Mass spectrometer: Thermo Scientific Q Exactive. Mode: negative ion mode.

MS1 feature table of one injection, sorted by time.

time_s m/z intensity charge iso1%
1048 980.448 2.2e5 - -
1048 696.963 1.9e5 - -
1048 715.540 1.6e5 - -
1049 699.000 4.2e5 - -
1049 968.469 4.1e5 - -
1049 710.968 3.6e5 - -
1049 838.043 3.2e5 - -
1049 541.966 1.9e5 - -
1049 404.999 1.8e5 - -
1049 140.799 1.6e5 - -
1049 138.988 8.3e4 - -
1050 705.986 3.2e5 - -
1050 644.974 3.1e5 - -
1050 833.985 2.9e5 - -
1050 551.445 2.7e5 - -
1050 633.979 2.6e5 - -
1050 560.978 2.6e5 - -
1050 685.976 2.2e5 - -
1050 862.506 3.9e5 - -
1050 756.041 3.1e5 - -
1050 979.948 2.4e5 - -
1050 551.976 2.0e5 - -
1050 550.616 1.8e5 - -
1050 852.952 1.8e5 - -
1050 863.003 1.8e5 - -
1050 510.974 1.8e5 - -
1050 794.938 8.9e4 - -
1050 645.959 8.2e4 - -
1051 751.984 4.1e5 - -
1051 537.017 3.8e5 - -
1051 98.975 2.5e5 - -
1051 534.981 2.0e5 - -
1051 592.977 2.0e5 - -
1051 878.959 1.9e5 - -
1051 374.006 1.7e5 - -
1051 138.020 1.3e5 - -
1051 689.476 4.2e5 - -
1051 342.979 4.1e5 - -
1051 938.947 3.7e5 - -
1051 628.966 3.1e5 - -
1051 850.526 3.0e5 - -
1051 932.026 2.7e5 - -
1051 897.497 2.1e5 - -
1051 118.970 2.1e5 - -
1051 505.973 1.6e5 - -
1051 212.091 7.7e4 - -
1052 816.445 3.4e5 - -
1052 390.001 3.2e5 - -
1052 686.962 2.6e5 - -
1052 730.477 2.5e5 - -
1052 610.936 2.2e5 - -
1052 82.003 1.8e5 - -
1052 222.982 1.4e5 - -
1052 578.452 2.0e5 - -
1052 602.978 2.0e5 - -
1053 140.993 3.6e5 - -
1053 442.964 2.2e5 - -
1053 322.996 1.9e5 - -
1053 655.960 1.3e5 - -
1053 236.065 1.3e5 - -
1053 410.722 1.3e5 - -
1053 430.984 1.2e5 - -
1054 651.938 3.1e5 - -
1054 536.948 2.6e5 - -
1054 573.956 2.1e5 - -
1054 778.935 2.0e5 - -
1054 528.932 2.0e5 - -
1054 120.020 1.9e5 - -
1054 410.004 1.9e5 - -
1054 696.932 1.8e5 - -
1054 180.038 1.8e5 - -
1054 365.964 1.7e5 - -
1054 532.954 1.4e5 - -
1054 265.075 1.2e5 - -
1054 512.958 1.2e5 - -
1054 525.468 6.2e4 - -
1054 548.957 3.4e5 - -
1054 475.950 3.3e5 - -
1054 493.985 3.0e5 - -
1054 262.877 2.5e5 - -
1054 614.929 2.5e5 - -
1054 345.222 2.4e5 - -
1054 495.946 2.1e5 - -
1054 606.942 2.1e5 - -
1054 744.912 2.0e5 - -
1054 569.934 2.0e5 - -
1054 283.961 1.9e5 - -
1054 614.959 1.9e5 - -
1054 660.956 1.9e5 - -
1054 245.997 1.8e5 - -
1054 314.969 1.8e5 - -
1054 340.990 1.4e5 - -
1055 466.954 3.7e5 - -
1055 704.920 3.6e5 - -
1055 142.075 3.3e5 - -
1055 533.986 3.1e5 - -
1055 412.967 2.5e5 - -
1055 263.149 2.1e5 - -
1055 435.952 2.0e5 - -
1055 662.909 1.9e5 - -
1055 600.934 1.9e5 - -
1055 682.938 1.8e5 - -
1055 728.881 1.6e5 - -
1055 674.950 1.4e5 - -
1055 462.938 1.4e5 - -
1055 451.975 1.4e5 - -
1055 606.999 1.4e5 - -
1055 143.071 1.3e5 - -
1055 508.938 1.3e5 - -
1055 328.001 1.2e5 - -
1055 141.039 1.0e5 - -
1055 240.992 9.8e4 - -
1055 239.998 9.3e4 - -
1055 181.087 2.9e5 - -
1055 166.994 1.9e5 - -
1055 454.945 1.8e5 - -
1055 329.980 1.4e5 - -
1055 552.928 1.4e5 - -
1055 369.972 1.3e5 - -
1055 572.918 1.2e5 - -
1055 496.949 1.1e5 - -
1055 361.993 1.1e5 - -
1055 96.977 1.1e5 - -
1055 533.977 9.0e4 - -
1056 196.994 4.3e5 - -
1056 532.926 1.9e5 - -
1056 232.925 1.8e5 - -
1056 408.912 1.3e5 - -
1056 470.925 1.2e5 - -
1056 203.033 1.2e5 - -
1056 386.943 4.3e5 - -
1056 101.981 3.8e5 - -
1056 384.951 3.5e5 - -
1056 76.970 3.3e5 - -
1056 180.932 3.1e5 - -
1056 436.928 2.6e5 - -
1056 232.979 2.0e5 - -
1056 101.011 1.9e5 - -
1056 264.008 1.7e5 - -
1056 580.906 1.6e5 - -
1056 130.060 1.6e5 - -
1056 388.922 1.5e5 - -
1056 173.957 1.4e5 - -
1056 280.969 1.2e5 - -
1056 542.892 1.0e5 - -
1056 588.835 9.5e4 - -
1056 490.915 9.2e4 - -
1056 507.927 8.4e4 - -
1056 402.917 7.5e4 - -
1056 94.030 6.6e4 - -
1056 510.943 6.6e4 - -
1056 141.055 6.4e4 - -
1056 574.911 6.0e4 - -
1057 220.945 4.0e5 - -
1057 302.948 3.8e5 - -
1057 223.125 3.8e5 - -
1057 196.983 2.7e5 - -
1057 330.964 2.2e5 - -
1057 201.020 2.0e5 - -
1057 518.931 1.6e5 - -
1057 305.192 1.6e5 - -
1057 380.935 1.4e5 - -
1057 232.965 1.3e5 - -
1057 328.901 8.1e4 - -
1057 346.957 7.6e4 - -
1057 346.938 6.6e4 - -
1057 213.086 6.0e4 - -
1057 144.975 4.2e5 - -
1057 334.896 3.8e5 - -
1057 368.920 2.9e5 - -
1057 354.925 2.1e5 - -
1057 298.932 2.0e5 - -
1057 158.939 1.3e5 - -
1057 410.904 1.3e5 - -
1057 97.000 1.2e5 - -
1057 177.983 1.2e5 - -
1057 438.907 9.5e4 - -
1057 344.932 7.8e4 - -
1057 256.996 6.6e4 - -
1057 556.887 6.5e4 - -
1057 99.926 6.2e4 - -
1057 287.969 5.6e4 - -
1057 137.997 4.9e4 - -
1057 140.976 4.7e4 - -
1058 95.980 3.1e5 - -
1058 98.975 2.9e5 - -
1058 272.922 1.8e5 - -
1058 164.978 1.4e5 - -
1058 326.909 1.3e5 - -
1058 320.914 8.7e4 - -
1058 283.023 8.0e4 - -
1058 238.958 7.9e4 - -
1058 264.953 6.3e4 - -
1058 158.995 5.0e4 - -
1058 353.941 4.1e4 - -
1059 416.900 1.8e5 - -
1059 96.939 1.5e5 - -
1059 392.881 8.5e4 - -
1059 412.883 7.3e4 - -
1059 155.065 6.8e4 - -
1059 522.863 5.9e4 - -
1059 178.896 5.7e4 - -
1059 268.924 4.4e5 - -
1059 198.966 2.2e5 - -
1059 400.868 2.0e5 - -
1059 130.060 1.7e5 - -
1059 248.961 1.6e5 - -
1059 482.871 1.2e5 - -
1059 206.975 1.1e5 - -
1059 247.106 1.1e5 - -
1059 261.979 1.0e5 - -
1059 202.953 1.0e5 - -
1059 506.832 7.8e4 - -
1059 198.937 7.2e4 - -
1059 312.914 7.1e4 - -
1059 276.950 7.0e4 - -
1059 242.965 6.7e4 - -
1059 143.999 5.9e4 - -
1059 440.861 5.7e4 - -
1059 417.322 5.3e4 - -
1060 306.919 1.9e5 - -
1060 244.906 1.1e5 - -
1060 114.980 7.5e4 - -
1060 205.065 6.3e4 - -
1060 440.886 6.2e4 - -
1060 263.150 5.6e4 - -
1060 122.968 5.3e4 - -
1060 381.009 4.4e4 - -
1060 222.927 3.8e4 - -
1060 99.038 2.3e5 - -
1060 181.088 1.7e5 - -
1060 204.913 1.4e5 - -
1060 182.989 1.3e5 - -
1060 262.929 1.0e5 - -
1060 367.882 8.2e4 - -
1060 347.886 7.7e4 - -
1060 350.870 4.7e4 - -
1061 206.950 1.7e5 - -
1061 264.908 1.5e5 - -
1061 299.006 8.9e4 - -
1061 80.012 8.1e4 - -
1061 204.877 5.9e4 - -
1061 220.919 5.4e4 - -
1061 370.873 4.3e4 - -
1061 240.947 4.2e5 - -
1061 224.916 1.9e5 - -
1061 356.904 8.7e4 - -
1061 310.878 8.5e4 - -
1061 346.912 8.1e4 - -
1061 99.046 7.3e4 - -
1061 138.999 4.3e4 - -
1061 436.845 4.2e4 - -
1062 96.960 1.5e5 - -
1062 162.894 4.7e4 - -
1062 258.047 4.4e4 - -
1062 222.943 3.8e4 - -
1063 181.087 1.4e5 - -
1063 95.010 9.2e4 - -
1063 178.980 6.0e4 - -
1063 97.000 1.3e5 - -
1064 96.939 1.0e5 - -
1064 155.065 4.9e4 - -
1064 254.961 8.5e4 - -
1064 214.940 8.4e4 - -
1064 176.044 7.2e4 - -
1064 278.932 7.1e4 - -
1064 166.957 3.7e4 - -
1065 134.973 3.3e5 - -
1065 330.880 6.2e4 - -
1065 178.963 8.8e4 - -
1065 180.932 8.7e4 - -
1065 142.074 6.5e4 - -
1065 246.858 3.7e4 - -
1066 97.000 2.4e5 - -
1066 95.010 8.6e4 - -
1066 222.915 6.7e4 - -
1067 94.951 1.1e5 - -
1067 196.929 5.2e4 - -
1067 145.087 4.6e4 - -
1067 96.939 2.2e5 - -
1067 96.960 1.5e5 - -
1067 158.944 7.8e4 - -
1067 78.937 7.4e4 - -
1067 352.006 5.9e4 - -
1067 154.940 4.9e4 - -
1067 178.896 4.3e4 - -
1068 155.065 5.6e4 - -
1068 114.936 4.8e4 - -
1070 112.052 3.0e5 - -
1070 118.952 1.2e5 - -
1070 140.999 9.2e4 - -
1070 78.981 7.6e4 - -
1070 159.009 5.4e4 - -
1070 179.049 4.2e4 - -
1071 99.038 1.3e5 - -
1072 98.974 1.3e5 - -
1072 136.962 6.9e4 - -
1073 96.939 2.6e5 - -
1073 91.030 6.3e4 - -
1074 95.010 1.2e5 - -
1074 112.052 3.2e5 - -
1074 145.971 4.4e4 - -
1078 97.000 2.2e5 - -
1078 78.937 6.9e4 - -
1080 96.939 2.5e5 - -
1080 145.043 1.9e5 - -
1081 145.042 1.8e5 - -
1081 94.951 1.1e5 - -
1081 97.000 2.7e5 - -
1081 145.154 2.5e5 - -
1081 173.177 1.1e5 - -
1081 78.981 9.1e4 - -
1081 173.031 7.8e4 - -
1082 185.091 3.8e5 1 7
1082 291.055 5.3e4 - -
1082 357.027 3.7e4 - -
1082 369.042 3.6e4 - -
1083 267.094 1.5e5 - -
1083 155.065 1.0e5 - -
1083 97.000 2.4e5 - -
1083 145.155 2.2e5 - -
1083 96.960 1.7e5 - -
1083 277.089 1.0e5 - -
1083 131.035 8.0e4 - -
1083 99.038 7.7e4 - -
1083 178.963 4.3e4 - -
1083 301.051 3.8e4 - -
1084 229.081 2.0e5 - -
1084 309.105 1.2e5 - -
1084 243.075 1.1e5 - -
1084 239.040 1.1e5 - -
1084 93.046 8.8e4 - -
1084 337.111 7.1e4 - -
1084 333.066 4.2e4 - -
1084 145.042 2.9e5 1 7
1084 96.960 2.0e5 - -
1085 146.104 4.9e4 - -
1085 110.072 4.9e4 - -
1086 230.076 2.4e5 - -
1086 141.071 4.3e5 - -
1086 178.060 3.2e5 - -
1086 155.065 1.2e5 - -
1086 131.131 4.9e4 - -
1087 265.057 4.2e5 1 8
1087 146.095 1.6e5 - -
1087 173.178 1.4e5 - -
1087 347.060 9.0e4 - -
1087 235.079 8.3e4 - -
1087 367.047 4.4e4 - -
1087 173.031 1.7e5 - -
1087 256.111 8.8e4 - -
1087 257.087 5.2e4 - -
1087 369.198 3.7e4 - -
1088 156.078 3.6e5 - -
1088 174.101 1.9e5 - -
1088 98.974 1.6e5 - -
1089 141.070 4.2e5 - -
1089 96.939 2.5e5 - -
1089 341.192 8.9e4 - -
1089 313.186 8.8e4 - -
1089 347.216 3.8e4 - -
1089 293.064 2.4e5 - -
1089 271.081 2.3e5 - -
1089 241.086 1.1e5 - -
1089 94.951 9.4e4 - -
1089 78.937 6.9e4 - -
1089 375.067 4.5e4 - -
1089 154.941 4.2e4 - -
1090 140.963 4.2e5 - -
1090 391.041 3.8e4 - -
1090 413.022 4.0e4 - -
1091 91.030 7.0e4 - -
1091 132.080 3.8e4 - -
1092 147.102 1.1e5 - -
1092 141.036 3.8e4 - -
1093 96.985 7.5e4 - -
1093 155.065 8.8e4 - -
1094 94.951 1.2e5 - -
1095 141.071 2.3e5 - -
1095 145.042 2.0e5 - -
1096 91.030 7.3e4 - -
1096 217.058 6.1e4 - -
1096 96.985 6.1e4 - -
1096 140.963 3.2e5 - -
1097 96.939 2.8e5 - -
1098 385.016 5.3e4 - -
1099 186.125 3.1e5 - -
1099 141.070 3.0e5 1 5
1099 95.010 1.2e5 - -
1099 78.981 9.0e4 - -
1100 98.974 1.5e5 - -
1100 97.000 2.8e5 - -
1101 91.030 6.9e4 - -
1101 155.063 5.5e4 - -
1102 140.964 2.4e5 - -
1102 96.960 1.8e5 - -
1102 145.043 1.2e5 - -
1102 94.951 9.8e4 - -
1102 173.033 7.8e4 - -
1102 78.937 7.5e4 - -
